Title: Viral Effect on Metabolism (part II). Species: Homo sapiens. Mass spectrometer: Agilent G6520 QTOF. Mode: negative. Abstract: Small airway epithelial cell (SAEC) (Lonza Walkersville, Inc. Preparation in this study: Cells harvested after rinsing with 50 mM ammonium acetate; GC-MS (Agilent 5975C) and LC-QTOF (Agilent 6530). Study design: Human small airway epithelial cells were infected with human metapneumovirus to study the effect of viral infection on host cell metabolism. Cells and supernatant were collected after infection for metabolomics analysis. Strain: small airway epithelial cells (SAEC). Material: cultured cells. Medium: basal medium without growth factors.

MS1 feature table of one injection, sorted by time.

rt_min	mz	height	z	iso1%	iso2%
13.98	591.336	1.5e3	-	-	-
13.98	472.258	1.2e3	-	-	-
13.98	335.065	1.1e3	-	-	-
13.99	432.265	1.6e3	-	-	-
13.99	174.959	1.4e3	-	-	-
13.99	257.115	1.4e3	-	-	-
13.99	72.970	1.3e3	-	-	-
13.99	345.087	1.1e3	-	-	-
13.99	365.110	1.0e3	-	-	-
14.01	637.345	1.3e3	-	-	-
14.01	194.940	1.3e3	-	-	-
14.01	199.169	1.2e3	-	-	-
14.03	459.310	3.6e3	-	-	-
14.03	274.102	2.9e3	-	-	-
14.03	513.288	1.4e3	-	-	-
14.03	188.902	1.2e3	-	-	-
14.03	274.051	1.1e3	-	-	-
14.04	263.104	1.2e3	-	-	-
14.06	475.299	1.6e3	-	-	-
14.06	244.906	1.0e3	-	-	-
14.08	326.850	1.4e3	-	-	-
14.08	444.247	1.1e3	-	-	-
14.08	195.036	1.0e3	-	-	-
14.09	260.880	2.0e3	-	-	-
14.09	347.211	1.6e3	-	-	-
14.09	608.382	1.2e3	-	-	-
14.09	271.080	1.0e3	-	-	-
14.11	463.283	1.8e3	-	-	-
14.11	271.014	1.4e3	-	-	-
14.11	195.034	1.0e3	-	-	-
14.13	503.273	1.5e3	-	-	-
14.13	325.021	1.4e3	-	-	-
14.13	592.328	1.3e3	-	-	-
14.16	291.101	1.7e3	-	-	-
14.16	599.371	1.2e3	-	-	-
14.18	255.025	1.1e3	-	-	-
14.19	275.110	1.5e3	-	-	-
14.21	489.279	3.3e3	-	-	-
14.21	289.115	2.2e3	-	-	-
14.21	262.075	1.6e3	-	-	-
14.21	210.915	1.3e3	-	-	-
14.21	238.864	1.3e3	-	-	-
14.21	206.913	1.0e3	-	-	-
14.23	435.285	2.4e3	-	-	-
14.23	444.243	1.2e3	-	-	-
14.23	503.278	1.1e3	-	-	-
14.23	334.144	1.0e3	-	-	-
14.23	140.942	1.0e3	-	-	-
14.24	276.854	1.8e3	-	-	-
14.24	235.181	1.4e3	-	-	-
14.24	253.217	1.0e3	-	-	-
14.26	460.307	1.3e3	-	-	-
14.26	277.055	1.0e3	-	-	-
14.28	263.038	2.3e3	-	-	-
14.28	188.902	1.3e3	-	-	-
14.29	60.994	2.4e3	-	-	-
14.29	450.309	1.5e3	-	-	-
14.29	511.270	1.2e3	-	-	-
14.31	192.903	1.0e3	-	-	-
14.33	132.996	1.6e3	-	-	-
14.33	222.887	1.6e3	-	-	-
14.33	342.824	1.5e3	-	-	-
14.33	230.997	1.2e3	-	-	-
14.34	236.861	3.7e3	-	-	-
14.36	473.283	2.2e3	-	-	-
14.38	515.289	1.5e3	-	-	-
14.38	222.890	1.5e3	-	-	-
14.39	174.059	2.5e3	-	-	-
14.39	220.065	1.7e3	-	-	-
14.41	391.249	1.6e3	-	-	-
14.41	61.989	1.3e3	-	-	-
14.41	271.080	1.0e3	-	-	-
14.43	435.286	2.3e3	-	-	-
14.43	432.263	1.4e3	-	-	-
14.43	460.300	1.3e3	-	-	-
14.43	472.250	1.1e3	-	-	-
14.43	445.275	1.1e3	-	-	-
14.44	364.237	1.4e3	-	-	-
14.44	583.346	1.3e3	-	-	-
14.44	130.993	1.1e3	-	-	-
14.44	238.865	1.1e3	-	-	-
14.44	446.251	9.9e2	-	-	-
14.46	463.279	1.8e3	-	-	-
14.48	330.981	1.6e3	-	-	-
14.48	565.316	1.1e3	1	58	-
14.49	285.045	3.4e3	-	-	-
14.49	196.994	1.7e3	-	-	-
14.49	375.180	1.2e3	-	-	-
14.53	275.104	1.2e3	-	-	-
14.53	471.261	1.2e3	-	-	-
14.53	244.903	1.0e3	-	-	-
14.54	599.377	1.7e3	-	-	-
14.54	475.298	1.3e3	-	-	-
14.54	608.384	1.2e3	-	-	-
14.56	487.281	3.6e3	-	-	-
14.56	461.281	2.2e3	-	-	-
14.56	514.299	2.0e3	-	-	-
14.56	209.069	1.5e3	-	-	-
14.56	501.265	1.1e3	-	-	-
14.58	463.277	1.5e3	-	-	-
14.58	517.287	1.2e3	-	-	-
14.59	419.944	1.6e3	-	-	-
14.59	230.991	1.5e3	-	-	-
14.59	325.022	1.1e3	-	-	-
14.61	425.952	1.1e3	-	-	-
14.63	367.017	2.5e3	-	-	-
14.64	383.985	2.3e3	-	-	-
14.64	749.009	1.5e3	-	-	-
14.66	262.082	2.1e3	-	-	-
14.66	382.990	1.6e3	-	-	-
14.66	697.075	1.4e3	-	-	-
14.66	717.062	1.3e3	-	-	-
14.66	986.184	1.2e3	-	-	-
14.66	294.069	1.0e3	-	-	-
14.68	238.082	2.3e3	-	-	-
14.68	638.140	2.1e3	-	-	-
14.68	289.068	1.7e3	-	-	-
14.68	410.048	1.0e3	1	41	-
14.69	982.169	3.1e3	1	35	-
14.69	262.086	2.7e3	-	-	-
14.69	185.057	2.6e3	-	-	-
14.69	143.103	2.4e3	-	-	-
14.69	614.156	1.9e3	-	-	-
14.69	255.077	1.6e3	-	-	-
14.69	171.080	1.4e3	-	-	-
14.69	966.186	1.1e3	-	-	-
14.69	320.027	1.1e3	-	-	-
14.69	1041.094	1.0e3	-	-	-
14.71	141.066	2.9e3	-	-	-
14.71	198.088	2.8e3	-	-	-
14.71	310.070	2.7e3	-	-	-
14.71	167.045	2.5e3	-	-	-
14.71	1034.099	1.6e3	-	-	-
14.71	372.021	1.2e3	-	-	-
14.71	1056.091	1.2e3	1	41	53
14.71	125.036	1.2e3	-	-	-
14.71	167.079	1.1e3	-	-	-
14.71	1024.142	1.1e3	1	49	41
14.73	1002.160	3.6e3	1	47	38
14.73	242.078	3.2e3	-	-	-
14.73	184.109	2.7e3	-	-	-
14.73	216.098	1.9e3	-	-	-
14.73	696.080	1.6e3	-	-	-
14.73	231.043	1.3e3	-	-	-
14.73	676.101	1.0e3	-	-	-
14.74	153.067	3.2e3	-	-	-
14.74	964.203	2.7e3	1	32	37
14.74	179.045	2.6e3	-	-	-
14.74	181.061	2.5e3	1	17	-
14.74	146.046	2.5e3	-	-	-
14.74	199.074	2.0e3	-	-	-
14.74	679.104	1.9e3	1	40	26
14.76	488.962	1.1e3	-	-	-
14.76	983.182	1.1e3	-	-	-
14.78	127.051	2.3e3	-	-	-
14.78	1040.068	2.0e3	-	-	-
14.78	99.056	1.4e3	-	-	-
14.78	388.981	1.2e3	-	-	-
14.78	183.015	1.1e3	-	-	-
14.78	112.041	1.1e3	-	-	-
14.78	676.095	1.0e3	-	-	-
14.79	144.049	1.2e3	-	-	-
14.81	727.025	2.1e3	-	-	-
14.83	368.011	2.6e3	-	-	-
14.83	733.033	1.8e3	-	-	-
14.86	372.019	1.3e3	-	-	-
14.88	274.086	1.8e3	-	-	-
14.88	209.066	1.4e3	-	-	-
14.88	391.243	1.1e3	-	-	-
14.91	156.947	1.2e3	-	-	-
14.91	318.077	1.2e3	-	-	-
14.91	530.301	1.0e3	-	-	-
14.93	220.067	1.3e3	-	-	-
14.94	280.981	1.5e3	-	-	-
14.94	591.332	1.2e3	-	-	-
14.96	608.383	1.1e3	-	-	-
14.96	583.343	1.0e3	-	-	-
14.98	196.996	1.4e3	-	-	-
14.98	472.249	1.2e3	-	-	-
14.99	237.091	3.5e3	-	-	-
14.99	173.034	3.4e3	-	-	-
14.99	330.983	1.8e3	-	-	-
14.99	206.073	1.8e3	-	-	-
14.99	470.254	1.5e3	-	-	-
14.99	325.019	1.4e3	-	-	-
14.99	275.107	1.2e3	-	-	-
14.99	663.349	1.1e3	-	-	-
14.99	513.285	1.1e3	-	-	-
14.99	637.338	1.1e3	-	-	-
15.01	488.278	1.4e3	-	-	-
15.01	417.271	1.2e3	-	-	-
15.01	318.074	1.1e3	-	-	-
15.01	488.972	1.1e3	-	-	-
15.01	797.399	1.0e3	-	-	-
15.03	379.092	1.5e3	-	-	-
15.03	438.966	1.4e3	-	-	-
15.03	220.064	1.3e3	-	-	-
15.03	339.030	1.1e3	-	-	-
15.04	487.281	3.4e3	-	-	-
15.04	156.948	1.0e3	-	-	-
